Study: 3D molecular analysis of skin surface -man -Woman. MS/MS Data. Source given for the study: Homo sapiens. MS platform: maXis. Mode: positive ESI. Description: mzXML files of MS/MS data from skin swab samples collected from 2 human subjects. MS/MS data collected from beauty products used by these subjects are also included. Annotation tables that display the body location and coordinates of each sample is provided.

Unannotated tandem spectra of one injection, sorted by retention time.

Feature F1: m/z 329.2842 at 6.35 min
[327.191,100]
[304.145,93]
[299.166,81]
[323.854,81]
[318.921,79]
[203.107,64]
[290.173,62]
[290.068,57]
[305.076,57]
[269.188,56]
[286.272,56]
[313.212,53]
[156.979,50]
[271.189,50]
[270.142,43]
[248.218,42]
[189.884,40]
[165.119,39]
[307.220,39]
[326.837,25]
[318.818,18]
[272.899,12]

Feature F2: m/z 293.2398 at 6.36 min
[293.243,100]
[160.130,71]
[291.157,37]
[142.120,36]
[181.086,36]
[161.136,34]
[239.109,34]
[119.082,31]
[252.256,31]
[274.228,26]
[289.073,23]
[167.815,22]
[153.090,21]
[226.946,19]
[249.115,18]
[161.891,8]

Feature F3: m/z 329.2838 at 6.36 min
[259.083,100]
[301.286,84]
[268.884,79]
[269.181,79]
[299.203,79]
[327.187,72]
[244.866,62]
[271.189,59]
[286.285,51]
[327.296,46]

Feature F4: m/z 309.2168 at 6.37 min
[218.158,100]
[299.173,94]
[307.231,85]
[220.920,80]
[263.980,78]
[249.153,76]
[271.261,61]
[293.174,59]
[226.946,56]
[176.954,54]

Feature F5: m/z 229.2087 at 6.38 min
[186.953,100]
[128.953,97]
[211.122,85]
[227.174,82]
[212.152,73]
[154.131,70]
[201.122,64]
[227.145,50]

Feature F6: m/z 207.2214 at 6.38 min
[109.064,100]
[114.095,57]
[189.164,57]
[94.068,52]
[115.052,50]
[123.117,50]
[149.126,42]
[111.119,41]
[119.082,41]
[107.083,39]
[147.118,39]
[95.087,38]
[190.166,38]
[123.083,36]
[109.098,33]
[191.778,22]
[126.863,21]
[121.098,19]
[128.154,14]

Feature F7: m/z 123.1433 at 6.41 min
[107.072,100]
[106.064,66]
[121.090,59]

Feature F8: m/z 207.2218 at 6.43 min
[205.190,100]
[91.051,69]
[160.983,65]
[124.117,60]
[161.132,60]
[109.062,59]
[151.112,58]
[111.108,55]
[150.138,55]
[105.068,53]
[123.112,53]
[188.974,45]
[133.112,40]
[107.083,38]
[135.116,38]
[149.129,38]
[88.956,36]
[189.163,36]
[123.079,22]
[103.055,21]
[125.985,16]

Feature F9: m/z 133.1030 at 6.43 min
[118.046,100]
[131.158,100]
[105.056,91]
[106.064,89]
[113.964,89]
[131.056,87]

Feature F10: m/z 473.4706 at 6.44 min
[343.222,100]
[248.133,39]
[270.979,35]
[130.924,33]
[157.082,32]
[433.921,27]
[182.086,24]
[287.936,24]
[406.962,23]
[465.312,23]
[293.903,21]
[407.146,20]
[471.444,15]
[471.898,12]
[470.852,12]
[362.935,10]
[470.106,10]
[471.651,10]
[471.759,5]
[471.815,4]

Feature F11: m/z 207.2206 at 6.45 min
[123.114,100]
[189.164,97]
[135.114,87]
[205.199,50]
[93.067,43]
[93.863,42]
[96.085,41]
[112.123,40]
[190.166,38]
[163.093,38]
[107.087,37]
[124.117,37]
[108.084,36]
[130.035,36]
[123.077,33]
[137.084,33]
[148.126,33]
[174.985,32]
[164.976,32]
[99.077,31]
[149.129,30]
[151.107,28]
[109.066,26]
[194.107,21]
[93.934,19]
[207.217,9]

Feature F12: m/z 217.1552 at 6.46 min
[177.956,100]
[145.014,73]

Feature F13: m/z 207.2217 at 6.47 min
[189.165,100]
[149.131,81]
[137.093,49]
[123.113,44]
[119.080,44]
[190.167,44]
[111.114,42]
[133.102,34]
[109.100,33]
[205.195,33]
[125.986,30]
[177.084,29]
[150.138,27]
[163.141,26]
[147.128,26]
[151.113,26]
[97.108,24]
[123.077,24]
[124.116,24]
[104.106,24]
[135.112,24]
[109.062,23]
[121.103,22]
[191.139,22]
[122.079,20]
[104.952,20]
[169.083,20]
[124.081,16]
[207.223,14]
[131.090,13]
[107.862,10]
[146.104,8]
[123.148,5]

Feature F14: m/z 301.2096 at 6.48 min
[243.172,100]
[199.059,92]
[285.280,85]
[283.210,75]
[245.087,72]
[299.106,64]
[263.131,55]
[295.909,42]
[261.220,32]
[297.921,32]
[297.266,23]
[299.259,19]

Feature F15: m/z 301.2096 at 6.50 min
[283.045,100]
[261.938,76]
[244.885,57]
[177.089,56]
[282.046,56]
[299.066,50]
[227.051,49]
[287.981,48]
[189.095,45]
[249.015,45]
[285.276,45]
[299.169,44]
[207.031,41]
[243.172,41]
[250.988,37]

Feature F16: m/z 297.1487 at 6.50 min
[281.051,100]
[225.044,69]
[283.048,66]
[268.004,58]
[282.050,42]
[191.004,36]
[181.960,34]
[257.258,32]
[281.091,32]
[137.010,31]
[189.027,27]
[220.955,27]
[175.984,26]
[207.017,26]
[226.946,26]
[223.171,26]
[205.019,25]
[267.006,25]
[274.845,25]
[245.228,24]
[217.011,24]
[199.944,23]
[229.005,23]
[237.221,23]
[266.024,23]
[210.013,19]
[282.130,13]
[253.880,5]

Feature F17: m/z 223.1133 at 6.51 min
[207.032,100]
[209.009,79]
[190.999,59]
[208.038,40]
[199.000,30]
[130.983,28]
[221.145,27]
[162.925,25]
[195.991,25]
[181.928,24]
[132.928,24]
[141.961,23]
[196.967,23]
[193.003,22]
[177.983,21]
[162.964,21]
[133.979,20]
[194.995,19]
[189.024,18]
[182.970,17]
[201.981,16]
[210.002,16]
[210.232,16]
[216.179,15]
[205.191,13]
[206.842,13]
[135.005,12]
[137.005,12]

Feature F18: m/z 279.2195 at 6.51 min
[149.022,100]
[205.084,38]
[248.984,15]
[249.050,13]
[150.026,13]
[197.110,13]
[167.035,12]
[265.010,12]
[267.002,12]
[206.087,12]
[276.954,12]
[277.252,11]
[277.142,10]
[261.214,9]
[205.055,7]
[251.180,5]

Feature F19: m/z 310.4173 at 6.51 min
[308.320,100]
[271.852,97]
[266.031,55]
[209.002,52]
[308.215,52]
[276.163,32]

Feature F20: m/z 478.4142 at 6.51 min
[411.093,100]
[413.095,31]
[343.225,23]
[412.094,21]
[157.079,21]
[158.086,16]
[447.070,15]
[375.216,14]
[412.121,13]
[276.884,13]
[298.227,12]
[373.157,12]
[422.995,12]
[318.062,11]
[432.865,11]
[417.209,11]
[343.264,10]
[344.226,10]
[418.303,9]
[157.047,9]
[429.049,8]
[443.033,8]
[429.980,8]
[394.931,7]
[476.187,7]
[344.142,7]
[414.081,7]
[411.296,6]
[460.459,6]
[433.055,5]
[373.411,5]

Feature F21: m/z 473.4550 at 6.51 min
[343.223,100]
[279.020,74]
[445.066,74]
[266.950,73]
[297.029,59]
[471.246,59]
[217.096,58]
[270.978,58]
[215.127,56]
[428.073,56]
[427.056,51]
[411.099,48]
[412.088,47]
[157.082,45]
[299.018,45]
[221.116,44]
[271.009,42]
[446.061,42]
[443.912,41]
[326.794,40]
[201.040,39]
[429.056,39]
[473.455,39]
[413.084,37]
[457.164,37]
[281.025,36]
[471.349,36]
[433.068,35]
[371.161,34]
[227.000,33]
[416.100,32]
[404.910,31]
[447.668,25]
[429.034,24]
[356.918,22]
[446.091,20]

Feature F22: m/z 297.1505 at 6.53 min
[281.052,100]
[282.051,36]
[266.992,26]
[207.031,23]
[283.042,12]
[151.024,12]
[247.025,9]
[284.027,9]
[210.016,9]
[223.962,9]
[192.001,8]
[190.998,8]
[209.009,8]
[214.972,8]
[225.039,8]
[189.021,8]
[248.990,8]
[205.023,8]
[249.078,8]
[275.119,8]
[223.026,8]
[228.995,8]
[281.262,8]
[194.995,7]
[210.991,7]
[133.015,7]
[224.021,7]
[257.246,7]
[209.880,7]
[250.987,7]
[118.997,7]
[209.031,7]
[249.989,7]
[282.133,7]
[164.963,7]
[269.991,6]

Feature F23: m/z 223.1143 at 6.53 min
[207.035,100]
[209.017,57]
[191.001,42]
[116.959,23]
[118.997,21]
[192.987,21]
[178.971,21]
[182.959,20]
[214.990,19]
[208.034,18]
[210.011,18]
[132.963,18]
[150.914,18]
[114.998,17]
[181.978,17]
[198.156,16]
[190.952,15]
[121.027,14]
[221.192,14]
[134.031,14]
[140.043,14]
[194.995,14]
[134.008,13]
[192.003,13]
[178.998,12]
[180.960,11]
[199.972,10]
[180.979,10]

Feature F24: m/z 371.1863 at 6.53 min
[355.068,100]
[356.076,25]
[250.967,18]
[301.058,15]
[266.996,12]
[248.993,12]
[283.026,12]
[331.178,11]
[251.975,10]
[369.369,10]
[268.982,10]
[357.068,9]
[358.064,9]
[240.943,9]
[286.009,9]
[329.207,9]
[299.066,9]
[332.893,9]
[302.153,9]
[350.717,9]
[301.134,8]
[269.031,8]
[327.193,8]
[203.000,8]
[265.016,8]
[300.361,8]
[358.020,8]
[269.965,7]
[285.015,7]
[303.015,7]
[310.307,7]
[301.158,7]
[354.146,7]
[275.099,7]
[369.151,7]
[355.705,7]

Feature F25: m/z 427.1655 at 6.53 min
[324.325,100]
[425.302,66]
[173.082,61]
[424.010,30]
[379.889,25]

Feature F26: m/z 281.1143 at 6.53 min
[149.024,100]
[122.090,49]
[243.177,46]
[265.262,46]
[150.021,40]
[256.015,40]
[223.944,39]
[135.112,38]
[241.249,35]
[121.026,31]
[93.026,26]
[149.050,18]

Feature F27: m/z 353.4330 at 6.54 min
[160.134,100]
[312.208,86]
[311.194,82]
[192.958,72]
[219.176,64]
[294.172,63]
[312.874,59]
[351.213,53]
[351.299,53]
[223.153,51]
[309.325,49]
[316.053,49]
[254.930,42]
[313.036,42]
[313.237,42]
[331.290,42]
[351.347,42]
[272.850,40]
[349.202,40]
[272.134,35]
[282.333,31]
[297.001,29]
[271.894,28]
[312.994,24]

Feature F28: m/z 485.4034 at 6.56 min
[221.921,100]
[201.068,94]
[309.162,87]
[442.283,85]
[416.095,81]
[267.158,77]
[461.257,77]
[439.033,72]
[365.148,68]
[439.897,68]
[336.920,57]
[425.884,57]
[482.258,51]
[437.817,43]

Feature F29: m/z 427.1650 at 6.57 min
[324.328,100]
[105.079,67]
[337.874,60]
[293.907,57]
[259.048,51]
[130.903,48]
[199.098,48]
[293.174,48]
[158.081,45]
[326.323,42]
[128.951,40]
[425.036,30]
[217.046,26]
[425.282,24]
[321.207,12]

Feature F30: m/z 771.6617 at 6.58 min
[430.917,100]
[200.107,74]
[419.247,63]
[135.001,62]
[479.253,60]
[685.776,57]
[699.385,57]
[250.178,55]
[368.926,55]
[686.383,55]
[685.383,54]
[226.917,52]
[411.100,52]
[422.243,51]
[587.109,50]
[435.208,49]
[381.124,48]
[314.997,46]
[226.949,44]
[283.257,44]
[575.000,43]
[211.099,40]
[362.920,37]
[430.971,37]
[507.297,37]
[501.996,35]
[771.665,34]
[331.186,33]
[733.066,33]
[270.973,32]
[394.971,30]
[602.862,30]
[656.109,30]
[769.371,30]
[653.202,24]
[740.151,24]

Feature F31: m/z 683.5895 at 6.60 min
[597.329,100]
[644.227,83]
[204.921,73]
[97.028,67]
[505.855,65]
[482.800,62]
[331.168,53]
[601.427,53]
[353.207,51]
[244.132,49]
[391.196,49]
[485.923,47]
[614.353,44]
[184.886,42]
[597.146,42]
[170.088,40]
[381.295,40]
[552.856,40]
[661.143,37]
[680.727,37]
[223.917,36]
[419.235,35]
[422.914,35]
[608.783,35]
[543.827,33]
[611.353,33]
[354.352,32]
[539.044,32]
[303.147,30]
[440.152,30]
[364.180,19]
[644.399,11]

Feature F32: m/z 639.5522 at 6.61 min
[361.913,100]
[300.993,97]
[262.896,83]
[228.908,78]
[155.949,73]
[288.846,71]
[184.986,69]
[551.864,69]
[624.469,69]
[545.828,68]
[247.013,61]
[637.353,59]
[637.403,59]
[553.304,58]
[353.315,54]
[377.200,54]
[455.902,51]
[435.938,49]
[587.442,47]
[234.167,46]
[348.062,44]
[353.289,41]
[462.344,39]
[554.293,39]
[594.712,37]
[636.012,37]
[262.331,30]
[315.089,29]
[287.141,24]

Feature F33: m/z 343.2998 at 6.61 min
[340.692,100]
[301.186,95]
[269.939,93]
[234.895,86]
[341.185,82]
[322.110,77]
[341.262,77]
[198.964,75]
[162.056,73]
[203.082,68]
[341.071,68]
[304.923,66]
[196.973,52]

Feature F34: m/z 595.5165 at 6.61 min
[353.205,100]
[264.932,93]
[527.188,93]
[307.182,85]
[195.062,78]
[234.925,74]
[330.245,74]
[226.959,72]
[353.013,72]
[451.871,72]
[456.034,72]
[394.232,70]
[516.896,69]
[534.803,69]
[165.081,65]
[579.086,65]
[271.081,61]
[412.096,57]
[529.951,57]
[352.243,50]
[196.067,48]
[350.334,39]
[444.852,33]
[440.440,26]
[203.803,22]
[591.635,15]
[244.151,11]

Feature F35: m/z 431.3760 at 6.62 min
[195.134,100]
[213.126,94]
[429.355,72]
[429.069,65]
[397.747,63]
[325.030,62]
[429.321,61]
[363.162,47]
[414.296,39]
[362.937,37]
[235.117,36]
[364.916,32]
[226.959,30]
[275.119,30]
[286.134,30]
[375.331,30]
[295.149,29]
[386.921,29]
[258.290,21]
[390.684,21]
[427.911,16]

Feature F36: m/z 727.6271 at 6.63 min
[595.377,100]
[155.066,87]
[339.148,87]
[724.509,87]
[652.916,86]
[314.030,80]
[607.904,80]
[384.928,79]
[463.259,77]
[171.060,71]
[303.140,71]
[503.851,70]
[508.857,62]
[641.336,62]
[272.932,61]
[663.893,61]
[566.870,54]
[215.121,52]
[649.464,52]
[655.374,52]
[637.874,48]
[568.766,46]
[648.126,46]
[242.109,45]
[599.213,43]
[656.970,43]
[334.940,41]
[391.191,41]
[481.201,38]
[335.891,36]
[706.659,36]
[243.740,32]
[485.847,32]
[642.353,32]
[656.378,30]
[594.920,29]

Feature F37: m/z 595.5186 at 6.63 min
[158.962,100]
[424.908,100]
[168.976,93]
[236.970,81]
[259.112,76]
[215.124,73]
[402.295,73]
[509.274,73]
[269.959,69]
[212.932,66]
[304.135,64]
[333.140,63]
[552.860,61]
[592.366,61]
[270.980,59]
[413.094,59]
[443.950,59]
[435.194,56]
[226.950,54]
[503.865,47]
[267.161,39]
[592.840,37]
[398.958,36]
[309.183,31]
[415.791,31]
[429.869,29]
[516.113,29]
[528.069,24]

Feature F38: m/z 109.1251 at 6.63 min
[99.507,100]
[104.905,86]

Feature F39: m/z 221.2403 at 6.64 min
[121.096,100]
[204.180,83]
[107.088,58]
[135.118,45]
[124.083,44]
[201.164,43]
[97.063,42]
[207.030,40]
[201.989,39]
[122.026,38]
[123.117,37]
[119.081,37]
[178.995,37]
[161.127,35]
[137.126,34]
[95.083,33]
[162.129,33]
[175.093,31]
[219.114,30]
[200.966,29]
[148.017,28]
[202.849,27]
[105.068,18]
[122.097,14]
[200.025,12]

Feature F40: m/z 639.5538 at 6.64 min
[372.077,100]
[468.920,81]
[287.151,77]
[459.882,77]
[553.332,77]
[308.903,75]
[554.292,75]
[497.285,74]
[130.040,70]
[141.050,70]
[244.122,64]
[599.841,64]
[347.175,62]
[504.896,59]
[569.311,57]
[636.458,53]
[637.055,53]
[595.250,49]
[637.542,45]
[578.664,41]
[270.979,40]
[633.324,34]
[132.978,32]
[503.150,32]
